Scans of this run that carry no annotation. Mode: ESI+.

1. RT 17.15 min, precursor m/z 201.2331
# mass/charge	Height
95.039	3.5
107.100	3.6
131.159	3.7
145.114	26.4
145.946	4.1
158.129	15.0
159.152	100.0
160.053	13.9
173.084	14.3

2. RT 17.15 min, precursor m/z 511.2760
# mass/charge	Height
333.311	5.1
351.095	3.4
421.367	8.9
439.292	44.8
457.338	100.0
475.299	85.6
492.572	4.6
493.295	41.6

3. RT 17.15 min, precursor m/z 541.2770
# mass/charge	Height
252.206	6.0
280.097	10.2
281.101	8.2
331.164	5.3
415.309	6.8
416.172	23.9
417.072	3.2
427.143	4.4
428.172	7.6
443.214	4.6
444.228	16.1
445.145	3.2
495.254	4.3
496.191	7.1
497.205	4.9
505.353	6.5
512.373	4.1
513.256	100.0
514.285	26.9
523.281	29.9
524.290	14.8

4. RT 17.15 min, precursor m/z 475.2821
# mass/charge	Height
143.091	4.4
299.173	4.2
353.137	3.8
421.397	11.7
439.307	59.5
440.233	4.7
456.553	6.0
457.379	100.0
458.315	5.4

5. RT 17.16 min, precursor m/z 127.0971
# mass/charge	Height
70.097	16.8
70.970	3.8
82.105	42.2
98.054	6.3
99.065	100.0

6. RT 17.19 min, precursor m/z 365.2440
# mass/charge	Height
209.144	5.6
210.058	7.0
251.967	5.8
258.030	5.8
267.041	7.3
268.069	14.8
308.375	7.0
309.181	8.2
346.129	12.5
347.155	100.0
348.074	13.7

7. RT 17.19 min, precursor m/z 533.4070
# mass/charge	Height
347.323	4.2
361.202	26.7
362.150	4.0
379.234	17.1
505.178	4.1
514.330	3.6
515.323	100.0
516.278	39.9
517.303	5.0

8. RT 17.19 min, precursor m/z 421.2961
# mass/charge	Height
187.163	15.8
197.171	15.0
201.243	15.0
215.042	15.9
225.247	16.8
227.248	12.6
239.201	16.8
253.170	23.3
267.129	15.5
279.252	18.1
281.183	32.1
295.197	17.1
319.246	13.4
323.299	12.9
335.258	52.7
339.197	17.0
349.343	13.7
365.333	17.0
379.295	17.3
393.268	19.2
403.297	100.0
404.275	35.6

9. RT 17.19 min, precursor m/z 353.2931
# mass/charge	Height
127.048	7.8
159.043	6.5
171.047	8.5
185.138	11.8
211.201	23.0
211.848	7.9
214.175	10.2
227.103	13.0
229.116	8.0
243.038	8.4
251.159	8.4
265.221	7.3
267.256	61.2
268.077	7.2
269.230	7.6
273.213	13.6
279.101	18.2
281.204	7.2
283.199	7.5
325.203	17.0
334.190	12.6
335.258	100.0

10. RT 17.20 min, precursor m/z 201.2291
# mass/charge	Height
116.978	3.2
133.172	5.7
145.139	24.3
146.100	3.1
159.109	100.0
160.083	3.9
173.113	13.6
185.989	7.0

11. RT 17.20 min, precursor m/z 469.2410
# mass/charge	Height
304.119	5.6
322.352	8.1
323.212	7.7
327.035	5.5
339.121	7.2
349.157	6.0
355.106	5.8
356.233	5.6
378.079	8.2
422.236	6.7
423.167	10.1
424.390	5.7
425.026	5.6
426.161	11.1
433.228	19.2
434.083	6.9
440.220	9.8
441.264	16.5
442.187	9.0
450.207	37.7
451.277	100.0
452.230	20.5

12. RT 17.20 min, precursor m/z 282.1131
# mass/charge	Height
167.087	30.4
168.077	94.7
169.047	44.9
170.037	4.4
180.075	55.9
181.041	9.7
182.101	28.0
183.083	4.9
184.076	8.7
194.113	5.1
208.031	7.3
226.077	57.2
227.090	10.9
236.175	100.0
237.131	18.9
254.122	52.6
255.121	14.0

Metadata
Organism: Trichophyton erinacei
Mass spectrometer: Orbitrap Fusion
Material: culture broth extract
Strain: IMI 101051
Medium: Sabouraud dextrose broth
Extract: HP-20 resin, acetone eluate
Title: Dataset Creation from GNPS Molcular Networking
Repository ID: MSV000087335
